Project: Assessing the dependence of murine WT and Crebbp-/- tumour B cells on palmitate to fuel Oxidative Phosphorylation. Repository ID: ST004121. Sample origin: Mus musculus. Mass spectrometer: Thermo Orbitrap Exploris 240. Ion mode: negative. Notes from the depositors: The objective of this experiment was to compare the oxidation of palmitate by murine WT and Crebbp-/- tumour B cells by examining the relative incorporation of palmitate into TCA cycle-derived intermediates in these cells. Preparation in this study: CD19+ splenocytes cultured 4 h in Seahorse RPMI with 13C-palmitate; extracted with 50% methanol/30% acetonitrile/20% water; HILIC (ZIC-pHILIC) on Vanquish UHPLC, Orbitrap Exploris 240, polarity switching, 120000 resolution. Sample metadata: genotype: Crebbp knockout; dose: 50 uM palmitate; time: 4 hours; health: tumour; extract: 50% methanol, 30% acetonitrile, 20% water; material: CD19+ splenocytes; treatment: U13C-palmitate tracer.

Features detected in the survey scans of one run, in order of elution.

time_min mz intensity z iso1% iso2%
6.72 209.934 4.6e5 - - -
6.72 92.035 3.5e5 - - -
6.72 515.104 3.5e5 1 14 76
6.72 157.051 3.1e5 - - -
6.72 115.040 2.5e5 - - -
6.72 336.898 2.5e5 1 22 -
6.72 363.971 2.3e5 - - -
6.72 211.931 2.1e5 - - -
6.72 287.912 2.0e5 - - -
6.72 361.974 1.9e5 - - -
6.72 130.957 1.3e5 - - -
6.72 212.928 1.3e5 - - -
6.72 142.051 1.1e5 - - -
6.72 215.092 1.1e5 - - -
6.72 365.968 9.1e4 - - -
6.72 364.889 8.0e4 - - -
6.72 233.924 7.5e4 - - -
6.72 421.930 7.4e4 - - -
6.72 289.909 7.3e4 - - -
6.72 519.097 6.9e4 - - -
6.72 335.902 6.7e4 - - -
6.72 181.029 6.6e4 - - -
6.72 633.018 6.5e4 - - -
6.72 273.101 6.4e4 - - -
6.72 244.119 5.6e4 - - -
6.72 300.039 5.6e4 - - -
6.72 132.954 5.4e4 - - -
6.72 144.030 5.4e4 - - -
6.72 321.987 5.2e4 - - -
6.72 126.020 5.2e4 - - -
6.72 303.086 5.1e4 - - -
6.72 306.076 5.0e4 - - -
6.72 419.933 5.0e4 - - -
6.72 146.046 4.8e4 - - -
6.72 366.016 4.7e4 - - -
6.72 290.906 4.6e4 - - -
6.72 326.125 4.4e4 - - -
6.72 221.053 4.4e4 - - -
6.72 155.035 4.3e4 - - -
6.72 156.030 4.2e4 - - -
6.72 206.031 4.1e4 - - -
6.74 417.180 6.2e5 1 21 32
6.74 184.062 2.2e5 - - -
6.74 226.012 1.8e5 - - -
6.74 575.059 1.2e5 - - -
6.74 294.993 1.1e5 - - -
6.74 242.103 8.4e4 - - -
6.74 268.901 8.3e4 - - -
6.74 173.829 6.8e4 - - -
6.74 134.865 6.6e4 - - -
6.74 158.082 5.9e4 - - -
6.74 132.030 5.2e4 - - -
6.74 169.087 4.9e4 - - -
6.74 175.061 4.8e4 - - -
6.74 172.062 4.6e4 - - -
6.74 240.088 4.4e4 - - -
6.74 90.028 4.2e4 - - -
6.74 241.108 4.2e4 - - -
6.74 244.023 4.1e4 - - -
6.74 167.071 3.9e4 - - -
6.74 129.039 3.6e4 - - -
6.75 168.836 4.8e5 - - -
6.75 167.837 3.8e5 - - -
6.75 99.009 2.2e5 - - -
6.75 173.009 1.8e5 - - -
6.75 668.233 1.7e5 1 24 57
6.75 199.805 1.6e5 - - -
6.75 310.130 1.2e5 - - -
6.75 243.087 1.2e5 - - -
6.75 229.072 1.2e5 - - -
6.75 573.062 1.1e5 - - -
6.75 328.169 9.1e4 - - -
6.75 82.954 8.5e4 - - -
6.75 726.192 8.3e4 - - -
6.75 386.182 7.1e4 - - -
6.75 728.188 7.0e4 - - -
6.75 216.088 6.6e4 - - -
6.75 422.159 6.4e4 - - -
6.75 577.056 5.8e4 - - -
6.75 183.066 5.4e4 - - -
6.75 259.082 4.9e4 - - -
6.75 786.147 4.7e4 - - -
6.75 190.036 4.7e4 - - -
6.75 158.045 4.2e4 - - -
6.75 239.112 4.1e4 - - -
6.75 134.036 3.6e4 - - -
6.77 285.045 5.3e5 1 6 -
6.77 245.043 4.3e5 - - -
6.77 172.830 4.3e5 1 11 37
6.77 194.906 3.5e5 - - -
6.77 135.895 3.0e5 - - -
6.77 215.056 1.7e5 - - -
6.77 171.832 1.6e5 - - -
6.77 284.049 1.4e5 - - -
6.77 140.072 1.4e5 - - -
6.77 132.868 1.0e5 - - -
6.77 103.040 7.8e4 - - -
6.77 293.176 5.9e4 - - -
6.77 270.898 4.8e4 - - -
6.77 155.071 3.8e4 - - -
6.77 207.067 3.6e4 - - -
6.78 169.834 3.5e5 - - -
6.78 111.009 1.2e5 - - -
6.78 172.832 1.1e5 - - -
6.78 165.058 1.1e5 - - -
6.78 228.009 8.9e4 - - -
6.78 311.114 8.1e4 - - -
6.78 282.252 4.8e4 - - -
6.78 273.076 4.6e4 - - -
6.78 167.052 4.5e4 - - -
6.78 126.031 4.4e4 - - -
6.78 283.192 4.1e4 - - -
6.80 98.025 6.8e5 - - -
6.80 126.905 8.9e4 - - -
6.80 176.826 6.9e4 - - -
6.80 74.962 5.1e4 - - -
6.82 224.013 3.3e5 - - -
6.82 370.140 8.8e4 - - -
6.82 229.997 7.0e4 - - -
6.82 126.056 6.1e4 - - -
6.82 362.026 5.9e4 - - -
6.83 371.137 3.3e5 1 19 -
6.83 239.030 9.5e4 - - -
6.83 174.827 9.0e4 - - -
6.83 435.101 8.6e4 - - -
6.83 264.005 5.3e4 - - -
6.83 450.118 5.0e4 - - -
6.83 325.095 3.9e4 - - -
6.85 363.023 1.8e5 - - -
6.85 171.832 9.4e4 - - -
6.86 392.160 2.3e5 - - -
6.86 392.097 4.2e4 - - -
6.86 211.010 4.2e4 - - -
6.86 155.045 4.0e4 - - -
6.86 115.007 3.6e4 - - -
6.88 257.819 2.5e5 - - -
6.88 255.822 2.3e5 - - -
6.88 106.041 1.8e5 - - -
6.88 203.054 1.3e5 - - -
6.88 83.025 7.5e4 - - -
6.88 244.067 6.1e4 - - -
6.88 603.248 5.9e4 - - -
6.88 91.030 4.8e4 - - -
6.88 625.230 4.5e4 - - -
6.89 370.115 4.6e4 - - -
6.89 331.000 4.3e4 - - -
6.89 166.061 3.7e4 - - -
6.91 87.020 5.5e4 - - -
6.91 271.228 3.8e4 - - -
6.92 243.046 3.6e4 - - -
6.94 135.093 7.4e5 - - -
6.94 351.177 1.3e5 - - -
6.94 165.058 1.1e5 - - -
6.94 470.009 8.4e4 - - -
6.94 268.071 7.3e4 - - -
6.94 220.936 3.7e4 - - -
6.94 150.112 3.7e4 - - -
6.95 632.256 1.9e5 - - -
6.95 298.913 5.1e4 - - -
6.95 519.145 3.9e4 - - -
6.95 603.119 3.7e4 - - -
6.95 207.050 3.7e4 - - -
6.97 343.063 1.2e5 - - -
6.97 379.138 7.6e4 - - -
6.97 266.038 5.7e4 - - -
6.97 422.172 3.7e4 - - -
6.98 381.203 1.5e5 - - -
6.98 491.991 4.4e4 - - -
6.98 178.072 4.1e4 - - -
7.00 206.047 5.9e5 - - -
7.00 167.058 4.8e5 1 10 6
7.00 355.098 3.7e5 1 11 10
7.00 308.057 1.2e5 - - -
7.00 395.090 6.7e4 - - -
7.00 240.022 6.2e4 - - -
7.00 305.994 4.9e4 - - -
7.00 253.086 4.0e4 - - -
7.02 154.947 2.0e5 - - -
7.02 312.011 9.9e4 - - -
7.02 79.957 9.6e4 - - -
7.02 166.050 6.6e4 - - -
7.02 505.151 6.5e4 - - -
7.02 122.968 5.2e4 - - -
7.02 654.239 5.1e4 - - -
7.02 189.077 5.1e4 - - -
7.02 366.035 4.9e4 - - -
7.02 392.032 4.6e4 - - -
7.03 421.168 2.0e5 - - -
7.03 173.958 1.1e5 - - -
7.03 399.124 8.4e4 1 31 -
7.03 288.058 6.6e4 - - -
7.03 410.042 6.0e4 - - -
7.05 98.025 6.7e5 - - -
7.05 290.029 1.0e5 - - -
7.05 527.133 7.0e4 - - -
7.05 380.186 4.0e4 - - -
7.05 183.103 3.6e4 - - -
7.06 168.050 4.1e5 1 11 -
7.06 174.955 7.7e4 - - -
7.06 166.050 6.9e4 - - -
